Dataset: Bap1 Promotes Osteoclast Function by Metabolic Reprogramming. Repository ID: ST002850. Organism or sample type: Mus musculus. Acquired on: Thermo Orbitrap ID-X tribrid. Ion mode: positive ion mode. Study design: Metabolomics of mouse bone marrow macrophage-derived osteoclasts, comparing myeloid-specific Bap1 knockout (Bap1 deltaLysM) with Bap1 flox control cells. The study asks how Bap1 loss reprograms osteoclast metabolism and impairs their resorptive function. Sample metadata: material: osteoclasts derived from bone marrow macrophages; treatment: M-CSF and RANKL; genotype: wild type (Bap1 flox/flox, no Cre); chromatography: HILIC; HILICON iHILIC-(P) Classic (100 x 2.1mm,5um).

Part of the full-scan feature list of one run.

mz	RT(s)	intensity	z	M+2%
148.004	337	1.1e5	-	-
848.129	337	8.4e4	-	-
627.322	337	6.5e4	2	-
492.257	337	3.3e4	-	-
391.219	337	2.4e4	-	-
111.055	337	2.0e4	-	-
612.372	337	1.6e4	-	-
473.085	338	1.4e5	-	-
602.351	338	1.2e5	1	-
124.087	338	1.1e5	-	-
95.060	338	5.8e4	-	-
129.066	338	4.9e4	-	-
384.150	338	3.5e4	-	-
186.124	338	2.6e4	-	-
558.799	338	2.6e4	-	-
374.067	338	2.2e4	-	-
74.061	338	2.0e4	-	-
400.244	338	1.7e4	-	-
572.341	338	1.1e4	-	-
426.048	340	1.8e5	-	-
331.209	340	1.4e5	1	-
709.368	340	7.7e4	3	-
214.091	340	7.0e4	-	-
377.197	340	5.5e4	-	-
457.756	340	5.3e4	2	-
544.320	340	4.6e4	-	-
343.198	340	4.3e4	-	-
285.168	340	4.3e4	2	-
87.018	340	3.7e4	-	-
485.308	340	3.3e4	-	-
489.303	340	3.2e4	-	-
87.017	340	3.1e4	-	-
372.244	340	3.0e4	-	-
378.224	340	2.9e4	-	-
251.070	340	2.8e4	-	-
541.148	340	2.7e4	-	-
283.176	340	2.7e4	-	-
290.269	340	2.7e4	-	-
137.082	340	2.6e4	-	-
460.252	340	2.1e4	-	-
506.239	340	1.8e4	-	-
452.045	340	1.8e4	-	-
172.116	340	1.7e4	-	-
139.095	340	1.5e4	-	-
169.097	340	1.4e4	-	-
420.228	340	1.2e4	-	-
370.052	342	1.7e5	-	-
416.262	342	1.7e5	1	-
374.240	342	1.5e5	1	-
820.148	342	7.7e4	-	-
804.441	342	5.7e4	2	-
495.067	342	4.8e4	-	-
561.291	342	4.7e4	-	-
331.198	342	4.1e4	-	-
480.257	342	3.6e4	-	-
346.678	342	3.0e4	-	-
326.692	342	2.3e4	-	-
918.922	342	2.2e4	-	-
300.203	342	2.1e4	-	-
275.184	342	2.0e4	-	-
123.092	342	1.4e4	-	-
298.097	342	1.4e4	-	-
252.144	342	1.3e4	-	-
152.071	342	1.3e4	-	-
305.687	342	1.3e4	-	-
454.241	342	1.2e4	-	-
203.086	342	1.2e4	-	-
402.246	344	9.3e4	1	-
348.085	344	8.1e4	-	-
403.230	344	7.4e4	-	-
371.727	344	3.2e4	-	-
389.104	344	2.9e4	-	-
418.230	344	2.3e4	-	-
478.243	344	2.2e4	-	-
233.915	344	2.2e4	-	-
334.198	344	2.1e4	-	-
533.304	344	2.0e4	-	-
343.234	344	1.9e4	-	-
109.076	344	1.8e4	-	-
130.086	344	1.7e4	-	-
386.027	344	1.6e4	-	-
159.113	344	1.6e4	-	-
531.288	344	1.6e4	-	-
438.235	344	1.4e4	-	-
114.091	344	1.4e4	-	-
290.087	345	1.9e5	-	-
371.240	345	1.3e5	-	-
389.214	345	1.3e5	-	-
290.182	345	1.0e5	-	-
122.081	345	1.0e5	-	-
250.153	345	8.6e4	-	-
288.167	345	8.2e4	-	-
378.177	345	7.7e4	-	-
86.060	345	5.3e4	-	-
428.287	345	4.2e4	-	-
349.190	345	4.1e4	-	-
499.299	345	3.5e4	-	-
348.090	345	2.9e4	-	-
435.235	345	2.6e4	-	-
166.098	345	2.5e4	-	-
